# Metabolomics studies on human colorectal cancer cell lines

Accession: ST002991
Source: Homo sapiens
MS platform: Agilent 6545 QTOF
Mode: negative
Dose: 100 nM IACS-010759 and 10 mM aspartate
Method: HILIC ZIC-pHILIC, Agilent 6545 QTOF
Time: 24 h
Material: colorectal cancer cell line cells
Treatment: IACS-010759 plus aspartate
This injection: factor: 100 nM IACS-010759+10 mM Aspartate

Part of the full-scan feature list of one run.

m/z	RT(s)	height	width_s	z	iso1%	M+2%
417.074	1822	4.2e4	114	-	-	-
252.034	1822	3.3e4	116	-	-	-
283.264	1824	1.1e4	93	-	-	-
234.004	1825	1.8e4	122	-	-	-
435.107	1832	2.0e4	9	-	-	-
983.998	1838	3.0e4	1654	-	-	-
981.995	1847	9.2e5	120	-	-	-
982.043	1847	3.9e5	24	-	-	-
805.987	1849	9.4e4	138	-	-	-
417.097	1852	2.2e4	9	-	-	-
827.988	1852	1.5e4	135	-	-	-
983.000	1855	1.6e5	136	-	-	-
806.989	1855	1.7e4	134	-	-	-
435.108	1856	1.7e4	9	-	-	-
981.995	1952	4.8e4	3	-	-	-
249.976	1952	2.3e4	8	-	-	-
417.072	1952	1.6e4	3	1	23	-
234.005	1952	1.2e4	5	-	-	-
249.994	1952	1.1e4	13	-	-	-
